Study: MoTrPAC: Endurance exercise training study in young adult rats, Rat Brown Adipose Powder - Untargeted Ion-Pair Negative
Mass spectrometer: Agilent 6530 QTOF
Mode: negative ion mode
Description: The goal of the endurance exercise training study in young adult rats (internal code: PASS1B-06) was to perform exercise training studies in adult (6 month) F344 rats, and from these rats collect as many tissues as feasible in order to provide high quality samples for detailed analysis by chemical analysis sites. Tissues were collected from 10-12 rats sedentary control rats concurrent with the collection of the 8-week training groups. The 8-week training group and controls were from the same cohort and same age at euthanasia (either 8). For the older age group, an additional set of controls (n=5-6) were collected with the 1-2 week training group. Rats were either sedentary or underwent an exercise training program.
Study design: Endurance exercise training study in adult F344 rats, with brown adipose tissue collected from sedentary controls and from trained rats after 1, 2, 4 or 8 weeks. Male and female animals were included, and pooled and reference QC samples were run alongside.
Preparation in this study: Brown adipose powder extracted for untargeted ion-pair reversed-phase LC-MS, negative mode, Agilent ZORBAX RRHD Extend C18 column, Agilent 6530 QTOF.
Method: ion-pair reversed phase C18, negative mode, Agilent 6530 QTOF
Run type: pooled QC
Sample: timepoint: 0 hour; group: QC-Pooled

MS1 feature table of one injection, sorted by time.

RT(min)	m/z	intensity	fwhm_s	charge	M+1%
16.12	612.354	4.0e3	6	-	-
16.13	528.474	2.3e3	4	-	-
16.15	559.471	5.3e3	5	1	34
16.17	537.489	7.0e3	5	1	45
16.17	669.457	2.5e3	8	-	-
16.18	732.454	3.4e3	7	1	38
16.18	889.588	3.3e3	7	1	68
16.18	1012.244	2.6e3	12	1	26
16.20	416.242	1.0e4	6	1	34
16.20	413.268	7.1e3	6	1	28
16.20	611.543	5.4e3	8	1	41
16.20	886.611	4.8e3	5	1	49
16.20	854.627	4.2e3	6	1	67
16.20	527.259	2.2e3	6	-	-
16.22	667.489	1.1e4	6	1	59
16.22	445.255	1.0e4	8	1	28
16.22	463.160	1.0e4	7	1	21
16.22	451.204	7.9e3	7	1	23
16.22	670.463	7.9e3	6	1	49
16.22	889.724	7.1e3	5	1	41
16.22	533.207	3.1e3	6	-	-
16.22	530.232	3.1e3	7	-	-
16.22	752.467	2.7e3	4	-	-
16.22	949.880	2.4e3	7	1	61
16.22	717.503	2.3e3	4	1	73
16.23	771.480	3.3e3	10	-	-
16.25	460.185	2.4e3	9	-	-
16.27	596.393	5.4e3	7	-	-
16.28	1144.134	2.3e3	6	-	-
16.30	549.293	1.1e4	6	1	30
16.30	719.248	6.8e3	6	1	27
16.30	634.270	6.8e3	6	1	31
16.30	804.224	5.2e3	6	1	27
16.30	578.351	5.0e3	7	1	29
16.30	130.945	4.5e3	48	-	-
16.30	889.202	4.1e3	7	1	35
16.30	974.180	3.6e3	7	1	36
16.30	1059.157	3.2e3	6	1	38
16.32	546.316	2.3e3	9	-	-
16.33	373.296	4.5e3	4	-	-
16.35	569.357	4.6e3	8	-	-
16.35	351.252	3.0e3	5	-	-
16.35	418.300	2.3e3	5	-	-
16.38	492.320	3.8e3	12	-	-
16.40	708.328	3.4e3	7	1	36
16.40	391.295	2.6e3	6	-	-
16.42	445.369	1.1e4	6	1	36
16.42	494.308	4.9e3	7	-	-
16.42	444.316	2.9e3	6	-	-
16.43	684.346	4.8e3	5	1	26
16.43	604.366	3.8e3	5	-	-
16.43	1024.258	2.5e3	7	1	31
16.43	769.323	2.5e3	7	1	38
16.43	506.244	2.4e3	4	-	-
16.45	596.393	7.7e3	7	1	48
16.45	389.268	7.1e3	6	1	26
16.45	392.242	6.3e3	6	1	23
16.45	386.328	3.7e3	6	-	-
16.45	443.248	3.6e3	6	1	28
16.45	854.300	3.0e3	8	1	54
16.45	467.288	2.6e3	9	-	-
16.45	939.279	2.4e3	8	1	58
16.48	848.558	3.2e3	12	-	-
16.50	851.541	7.0e3	14	1	50
16.50	861.504	2.4e3	4	1	60
16.52	357.281	3.5e3	12	1	33
16.52	417.322	2.3e3	4	-	-
16.53	354.227	5.4e3	5	-	-
16.53	351.252	3.5e3	6	-	-
16.53	566.101	2.7e3	83	-	-
16.58	1081.720	1.2e4	79	-	-
16.58	980.434	2.7e3	6	1	44
16.60	953.041	3.8e3	78	-	-
16.60	1122.996	3.3e3	80	-	-
16.61	459.331	4.1e3	7	1	39
16.63	571.373	4.5e3	9	1	33
16.63	748.486	3.9e3	9	1	44
16.63	568.397	2.3e3	7	1	56
16.66	572.312	4.4e3	8	1	42
16.68	772.514	2.3e3	18	-	-
16.70	886.578	2.5e3	34	-	-
16.71	396.147	4.7e3	79	-	-
16.71	1039.232	2.4e3	33	-	-
16.73	494.328	2.5e3	11	-	-
16.75	417.323	1.1e4	6	1	36
16.78	415.324	2.2e3	9	-	-
16.81	333.280	6.2e3	6	1	30
16.81	544.281	6.2e3	21	1	43
16.83	721.315	8.9e3	7	1	40
16.83	806.292	8.0e3	7	1	39
16.83	891.270	5.6e3	7	1	46
16.83	1146.203	3.6e3	6	1	49
16.85	976.247	5.3e3	7	1	33
16.85	1061.225	4.0e3	6	1	48
16.85	633.363	2.3e3	5	-	-
16.88	580.382	3.0e3	10	1	39
16.91	613.384	8.2e3	8	-	-
16.91	662.353	3.6e3	6	1	39
16.91	610.409	3.4e3	8	1	46
16.93	484.277	3.1e3	10	1	35
16.95	577.375	9.1e3	8	1	37
16.96	729.646	5.8e3	16	-	-
16.96	729.595	3.3e3	17	-	-
17.03	359.296	3.7e3	5	1	38
17.05	465.176	9.8e3	7	1	23
17.05	447.271	9.4e3	8	1	32
17.05	1017.473	7.3e3	53	-	-
17.05	674.496	6.6e3	5	1	42
17.05	463.289	6.2e3	7	1	35
17.05	983.817	5.0e3	8	1	73
17.05	945.491	4.4e3	6	-	-
17.05	985.830	4.3e3	8	1	59
17.05	1029.875	3.8e3	9	1	87
17.05	535.223	3.0e3	7	-	-
17.05	532.249	3.0e3	8	-	-
17.06	671.522	1.1e4	6	1	40
17.06	453.220	7.4e3	8	1	31
17.06	613.560	5.6e3	8	1	51
17.06	895.772	5.2e3	5	1	61
17.06	1011.862	4.2e3	10	1	98
17.06	529.274	2.9e3	6	-	-
17.06	462.202	2.6e3	9	-	-
17.10	1038.019	3.4e3	83	-	-
17.13	615.535	5.4e3	5	1	47
17.13	572.313	4.9e3	6	1	36
17.13	593.552	4.8e3	6	1	40
17.13	410.162	3.3e3	85	-	-
17.15	729.635	6.7e3	12	-	-
17.15	476.261	2.9e3	6	-	-
17.16	977.913	1.2e4	7	1	76
17.16	605.407	3.6e3	7	1	49
17.16	619.569	3.6e3	4	-	-
17.16	491.191	3.1e3	6	-	-
17.16	564.346	2.9e3	5	-	-
17.16	473.287	2.2e3	6	-	-
17.18	668.403	4.3e3	7	1	48
17.18	795.556	2.7e3	52	1	63
17.20	383.317	2.6e3	5	-	-
17.21	877.558	3.4e3	55	-	-
17.26	409.311	8.8e3	6	1	33
17.26	945.491	6.6e3	7	1	60
17.26	1030.467	3.0e3	6	1	63
17.26	1115.445	2.5e3	6	-	-
17.30	606.379	9.9e3	6	1	44
17.30	684.396	7.9e3	6	1	40
17.30	621.400	5.3e3	7	1	39
17.30	446.331	5.0e3	5	1	38
17.30	373.311	3.2e3	5	-	-
17.30	390.313	3.2e3	23	-	-
17.30	352.246	2.4e3	40	-	-
17.31	590.444	2.7e3	6	-	-
17.33	477.308	3.1e3	7	-	-
17.35	280.159	4.9e3	116	-	-
17.35	904.532	2.2e3	45	-	-
17.36	472.347	7.1e3	6	1	32
17.45	798.531	2.4e3	19	-	-
